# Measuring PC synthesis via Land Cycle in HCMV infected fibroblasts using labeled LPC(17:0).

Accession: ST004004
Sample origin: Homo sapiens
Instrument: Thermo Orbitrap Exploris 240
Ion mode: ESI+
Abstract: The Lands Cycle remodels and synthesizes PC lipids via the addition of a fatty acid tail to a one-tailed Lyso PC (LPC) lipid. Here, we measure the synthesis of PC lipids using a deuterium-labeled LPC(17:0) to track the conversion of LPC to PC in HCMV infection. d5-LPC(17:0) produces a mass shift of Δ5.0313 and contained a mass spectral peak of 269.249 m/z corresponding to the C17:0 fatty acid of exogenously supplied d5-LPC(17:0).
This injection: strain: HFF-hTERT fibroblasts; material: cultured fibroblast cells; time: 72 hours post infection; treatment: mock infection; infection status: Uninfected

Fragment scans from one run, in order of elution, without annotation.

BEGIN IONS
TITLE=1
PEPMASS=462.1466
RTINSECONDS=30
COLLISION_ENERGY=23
173.1671 19
202.0779 100
228.9631 22
440.4881 17
END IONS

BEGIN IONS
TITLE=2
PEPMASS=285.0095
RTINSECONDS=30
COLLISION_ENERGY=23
90.9853 17
202.0783 100
228.9649 30
END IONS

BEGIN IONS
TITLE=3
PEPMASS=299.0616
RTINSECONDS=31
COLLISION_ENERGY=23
202.0778 100
225.1281 30
228.9618 16
299.0629 25
END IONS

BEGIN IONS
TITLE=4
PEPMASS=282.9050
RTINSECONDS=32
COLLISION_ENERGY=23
103.8764 17
154.9997 17
184.1519 18
202.0777 100
203.0830 17
228.9688 38
END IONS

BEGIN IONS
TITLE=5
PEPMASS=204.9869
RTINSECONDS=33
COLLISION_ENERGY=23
88.9781 18
112.9875 11
121.0241 15
151.1889 11
169.1061 12
198.1815 10
204.9866 100
END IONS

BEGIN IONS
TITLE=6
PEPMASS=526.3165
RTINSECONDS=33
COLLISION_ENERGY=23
63.0713 47
73.0407 47
168.9101 37
228.9698 100
289.2371 43
376.2470 42
411.3308 46
END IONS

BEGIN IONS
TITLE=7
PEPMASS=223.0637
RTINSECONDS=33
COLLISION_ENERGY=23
80.8943 17
88.9740 17
210.7950 21
223.0638 100
END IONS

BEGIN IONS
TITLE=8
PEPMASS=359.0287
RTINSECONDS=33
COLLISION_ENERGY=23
76.8631 77
77.4571 96
130.4507 75
170.6360 94
178.4120 88
180.5682 89
209.7170 86
227.9665 86
228.9678 98
275.5267 100
END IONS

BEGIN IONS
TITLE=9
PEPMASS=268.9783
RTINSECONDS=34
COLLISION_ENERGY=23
52.5984 83
53.0005 83
53.5353 87
86.6330 85
93.4256 91
95.4391 83
127.0798 89
132.3192 100
202.6321 94
227.9993 100
END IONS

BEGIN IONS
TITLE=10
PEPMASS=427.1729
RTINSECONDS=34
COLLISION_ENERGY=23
54.0018 19
103.9314 21
150.0803 18
221.0627 19
427.1712 100
END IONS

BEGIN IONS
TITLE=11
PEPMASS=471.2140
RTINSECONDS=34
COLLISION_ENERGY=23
57.0239 17
75.8730 16
90.1079 16
93.8964 16
160.0701 16
165.7976 16
180.8513 15
228.9592 25
228.9715 23
471.2144 100
END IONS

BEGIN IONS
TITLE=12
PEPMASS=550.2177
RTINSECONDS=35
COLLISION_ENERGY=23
77.0263 70
85.0935 79
93.9927 100
228.9638 84
352.0737 94
END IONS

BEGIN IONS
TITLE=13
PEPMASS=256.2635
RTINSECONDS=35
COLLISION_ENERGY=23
74.9078 1
80.0104 1
86.8941 1
90.0550 1
139.9770 1
201.9062 1
218.1429 1
228.9666 1
256.2633 100
END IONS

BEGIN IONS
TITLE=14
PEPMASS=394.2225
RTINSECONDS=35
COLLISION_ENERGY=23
54.9530 100
98.8737 80
191.1763 81
192.7781 85
286.8678 86
382.0260 88
385.7924 78
END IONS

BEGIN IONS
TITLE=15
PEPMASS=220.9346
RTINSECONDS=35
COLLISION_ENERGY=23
66.9831 20
80.8706 19
90.9767 100
END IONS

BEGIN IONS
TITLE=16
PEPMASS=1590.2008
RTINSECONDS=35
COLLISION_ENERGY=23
162.5420 47
202.0889 100
202.3618 54
245.3907 58
295.2281 54
309.3453 53
481.4150 51
621.3555 48
1059.6310 50
1462.6508 55
END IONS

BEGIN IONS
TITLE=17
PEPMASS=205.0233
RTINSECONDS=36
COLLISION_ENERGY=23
58.0645 10
58.9619 8
76.1116 10
88.9782 11
126.0813 8
203.0552 9
205.0230 100
END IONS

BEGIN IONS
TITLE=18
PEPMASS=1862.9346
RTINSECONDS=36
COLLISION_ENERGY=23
191.4366 86
228.9700 100
241.0642 82
278.2141 74
400.9845 78
465.6661 74
502.4213 73
624.6482 89
END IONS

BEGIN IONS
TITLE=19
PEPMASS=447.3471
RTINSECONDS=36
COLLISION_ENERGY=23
58.9064 45
97.0929 52
203.7864 50
228.9650 59
264.7974 45
400.6622 48
429.1456 100
END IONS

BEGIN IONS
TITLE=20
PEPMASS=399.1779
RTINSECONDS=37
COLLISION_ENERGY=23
64.9181 2
88.9784 2
130.8481 2
142.1722 2
155.9939 2
234.8358 2
235.7314 2
309.6969 2
314.2789 2
399.1776 100
END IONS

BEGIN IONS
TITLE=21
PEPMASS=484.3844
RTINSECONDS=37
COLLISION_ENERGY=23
95.9269 79
225.2224 82
228.9651 100
242.9627 91
END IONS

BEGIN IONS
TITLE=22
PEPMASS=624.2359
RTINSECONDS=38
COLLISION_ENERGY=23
175.9030 68
228.9642 100
271.7801 63
302.0784 73
306.0866 62
431.2472 75
END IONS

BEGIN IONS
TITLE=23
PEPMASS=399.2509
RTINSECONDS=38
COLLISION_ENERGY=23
94.9794 97
234.2881 99
299.1630 98
328.6833 100
350.0695 100
END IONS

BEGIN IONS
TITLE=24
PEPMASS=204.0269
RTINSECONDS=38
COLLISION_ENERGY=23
49.9956 11
52.9783 10
53.9151 10
204.0269 100
END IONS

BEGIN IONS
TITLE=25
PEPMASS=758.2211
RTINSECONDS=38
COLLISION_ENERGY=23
88.9783 6
130.9306 5
133.8493 5
149.0451 10
167.0562 7
221.0850 22
228.9681 8
239.0953 23
281.0519 31
295.1040 8
299.0617 100
341.0193 11
355.0699 49
359.0273 34
415.0365 35
429.0880 58
503.1073 53
709.7721 5
758.2183 7
END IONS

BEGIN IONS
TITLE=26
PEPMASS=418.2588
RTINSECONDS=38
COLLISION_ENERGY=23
60.9073 74
88.9781 87
109.0368 82
228.9716 100
END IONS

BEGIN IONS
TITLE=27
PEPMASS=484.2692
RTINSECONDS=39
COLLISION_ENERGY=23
130.0009 34
179.8128 33
281.9246 29
322.7658 34
461.9229 36
484.2748 100
END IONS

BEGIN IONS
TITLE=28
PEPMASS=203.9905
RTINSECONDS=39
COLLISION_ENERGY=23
87.9818 16
203.9903 100
END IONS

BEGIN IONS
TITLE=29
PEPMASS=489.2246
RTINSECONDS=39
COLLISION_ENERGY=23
56.0358 6
62.9089 6
139.0791 7
228.9667 12
357.0385 7
489.2257 100
END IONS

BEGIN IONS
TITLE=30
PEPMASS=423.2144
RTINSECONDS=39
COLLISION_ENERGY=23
120.1591 5
121.0763 5
130.0323 5
162.8758 5
228.9719 5
240.1031 5
423.2142 100
END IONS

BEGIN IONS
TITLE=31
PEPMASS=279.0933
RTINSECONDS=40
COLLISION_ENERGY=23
54.1204 5
64.5951 4
65.5802 4
67.1249 5
78.6175 5
78.8554 5
98.4612 5
250.8483 5
279.0933 100
END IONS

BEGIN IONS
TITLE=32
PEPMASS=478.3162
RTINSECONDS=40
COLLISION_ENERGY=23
142.1454 89
143.9939 100
146.9053 83
163.9711 86
END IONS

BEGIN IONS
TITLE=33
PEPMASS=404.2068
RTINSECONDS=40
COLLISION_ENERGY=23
55.4812 81
55.7359 82
57.2918 81
67.1609 78
170.8045 100
190.4630 89
212.3256 97
294.0991 76
337.8856 85
END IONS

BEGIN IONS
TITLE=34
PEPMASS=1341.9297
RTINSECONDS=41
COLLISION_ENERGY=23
142.9660 11
163.0034 11
202.0889 23
228.9656 100
389.3471 12
436.3594 10
446.7417 13
1108.3436 11
1125.6179 11
END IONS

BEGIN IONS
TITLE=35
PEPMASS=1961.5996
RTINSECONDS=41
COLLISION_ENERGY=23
218.7544 77
227.2655 69
313.0110 66
366.8796 76
388.3806 86
468.0492 82
562.5323 78
569.9808 70
856.9868 79
904.6345 78
1752.4813 100
END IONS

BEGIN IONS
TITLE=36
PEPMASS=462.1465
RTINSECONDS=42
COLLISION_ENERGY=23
53.2171 78
59.3047 84
62.6861 78
77.5604 65
93.1179 81
99.3001 69
110.2843 74
110.3984 68
113.1920 69
155.4651 72
228.9620 100
266.5866 80
330.1119 76
END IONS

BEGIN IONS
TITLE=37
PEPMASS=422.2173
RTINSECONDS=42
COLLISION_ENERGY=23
88.0263 97
228.9692 100
386.3662 82
406.7535 85
END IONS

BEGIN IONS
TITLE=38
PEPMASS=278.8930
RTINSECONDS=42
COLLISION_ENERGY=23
89.9018 40
101.8565 48
128.0408 57
159.2091 45
228.9639 100
243.0905 47
END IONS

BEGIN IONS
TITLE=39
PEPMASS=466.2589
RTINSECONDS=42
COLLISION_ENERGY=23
51.1611 81
59.8325 77
65.2075 80
83.0334 79
83.2336 81
86.6340 72
88.9781 100
91.1869 88
95.1315 68
101.6237 76
190.4860 78
293.6109 79
END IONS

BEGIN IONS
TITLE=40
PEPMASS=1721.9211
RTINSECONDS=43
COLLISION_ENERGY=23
165.6435 78
172.6424 72
218.8745 77
228.9729 91
267.2486 75
358.4791 75
496.1929 87
723.7119 72
919.7968 80
1719.8477 100
END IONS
